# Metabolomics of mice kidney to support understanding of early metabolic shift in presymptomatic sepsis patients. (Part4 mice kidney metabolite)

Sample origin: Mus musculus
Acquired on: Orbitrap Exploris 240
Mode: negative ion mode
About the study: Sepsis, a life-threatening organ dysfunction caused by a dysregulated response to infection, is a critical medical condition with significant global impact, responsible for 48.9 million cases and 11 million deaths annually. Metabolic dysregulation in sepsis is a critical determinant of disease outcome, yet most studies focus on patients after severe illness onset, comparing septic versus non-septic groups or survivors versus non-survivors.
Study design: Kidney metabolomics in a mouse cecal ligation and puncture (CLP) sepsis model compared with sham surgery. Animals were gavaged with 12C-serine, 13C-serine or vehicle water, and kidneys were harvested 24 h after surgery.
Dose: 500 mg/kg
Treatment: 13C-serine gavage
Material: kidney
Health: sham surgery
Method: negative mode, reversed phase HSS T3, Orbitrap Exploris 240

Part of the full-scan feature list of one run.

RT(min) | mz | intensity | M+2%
9.94 | 316.801 | 4.8e4 | -
9.94 | 210.867 | 4.3e4 | -
9.94 | 330.899 | 4.0e4 | -
9.94 | 738.766 | 4.0e4 | -
9.94 | 339.807 | 3.9e4 | -
9.98 | 596.010 | 2.1e5 | 53
9.99 | 619.016 | 5.0e4 | -
9.99 | 256.921 | 3.8e4 | -
9.99 | 557.871 | 3.8e4 | -
9.99 | 146.884 | 3.8e4 | -
10.01 | 407.187 | 1.3e5 | -
10.01 | 475.175 | 6.6e4 | -
10.01 | 561.865 | 3.9e4 | -
10.02 | 485.130 | 4.1e4 | -
10.04 | 260.902 | 4.0e4 | -
10.04 | 135.895 | 3.7e4 | -
10.05 | 390.098 | 7.3e4 | -
10.06 | 341.076 | 1.6e5 | -
10.06 | 318.070 | 9.8e4 | -
10.06 | 299.096 | 7.4e4 | -
10.06 | 380.069 | 4.6e4 | -
10.08 | 143.932 | 4.5e4 | -
10.09 | 223.901 | 1.0e5 | -
10.09 | 678.797 | 4.0e4 | -
10.09 | 206.855 | 3.7e4 | -
10.11 | 99.962 | 4.0e4 | -
10.11 | 398.887 | 3.9e4 | -
10.13 | 297.864 | 4.3e4 | -
10.13 | 172.909 | 3.7e4 | -
10.17 | 325.907 | 4.2e4 | -
10.17 | 324.835 | 4.2e4 | -
10.18 | 223.901 | 1.1e5 | -
10.18 | 219.951 | 1.0e5 | -
10.18 | 175.962 | 5.8e4 | -
10.18 | 474.192 | 4.7e4 | -
10.18 | 349.867 | 4.5e4 | -
10.19 | 393.894 | 4.6e4 | -
10.20 | 657.749 | 4.1e4 | -
10.20 | 426.829 | 4.0e4 | -
10.20 | 292.883 | 4.0e4 | -
10.21 | 688.752 | 5.9e4 | -
10.21 | 325.833 | 5.9e4 | -
10.21 | 793.690 | 4.7e4 | -
10.21 | 176.949 | 3.7e4 | -
10.22 | 454.135 | 3.8e4 | -
10.22 | 672.780 | 3.7e4 | -
10.23 | 223.901 | 1.1e5 | -
10.24 | 381.232 | 3.0e5 | -
10.24 | 604.792 | 4.9e4 | -
10.25 | 343.893 | 3.8e4 | -
10.25 | 136.984 | 3.8e4 | -
10.27 | 200.859 | 2.8e5 | -
10.27 | 312.836 | 9.8e4 | -
10.27 | 500.784 | 5.6e4 | -
10.27 | 413.195 | 3.8e4 | -
10.28 | 222.841 | 6.4e4 | -
10.29 | 380.922 | 4.8e4 | -
10.30 | 104.929 | 4.5e4 | -
10.30 | 747.692 | 3.9e4 | -
10.31 | 223.901 | 1.2e5 | -
10.31 | 293.179 | 4.8e4 | -
10.31 | 130.940 | 3.6e4 | -
10.32 | 299.259 | 5.4e4 | -
10.33 | 339.807 | 3.7e4 | -
10.33 | 157.863 | 3.7e4 | -
10.34 | 120.908 | 6.4e4 | -
10.34 | 115.903 | 4.1e4 | -
10.35 | 219.951 | 1.2e5 | -
10.35 | 191.932 | 4.5e4 | -
10.35 | 365.884 | 3.9e4 | -
10.35 | 114.949 | 3.6e4 | -
10.38 | 182.902 | 4.2e4 | -
10.40 | 496.790 | 4.1e4 | -
10.42 | 257.919 | 4.8e4 | -
10.43 | 425.258 | 2.0e5 | -
10.43 | 594.838 | 3.7e4 | -
10.44 | 212.921 | 5.6e4 | -
10.44 | 164.836 | 5.3e4 | -
10.44 | 288.936 | 4.5e4 | -
10.44 | 672.780 | 4.4e4 | -
10.46 | 232.840 | 4.0e4 | -
10.48 | 673.742 | 4.3e4 | -
10.48 | 327.831 | 3.8e4 | -
10.49 | 186.853 | 4.0e4 | -
10.50 | 219.951 | 1.2e5 | -
10.51 | 223.901 | 1.2e5 | -
10.52 | 195.874 | 6.0e4 | -
10.52 | 210.867 | 4.4e4 | -
10.53 | 462.878 | 9.1e4 | -
10.53 | 294.880 | 4.2e4 | -
10.55 | 480.811 | 4.1e4 | -
10.55 | 414.851 | 3.7e4 | -
10.56 | 274.859 | 4.6e4 | -
10.56 | 160.893 | 3.7e4 | -
10.56 | 203.074 | 3.7e4 | -
10.56 | 204.018 | 3.7e4 | -
10.57 | 469.284 | 1.2e5 | -
10.57 | 624.804 | 3.9e4 | -
10.58 | 672.780 | 4.0e4 | -
10.60 | 398.887 | 4.0e4 | -
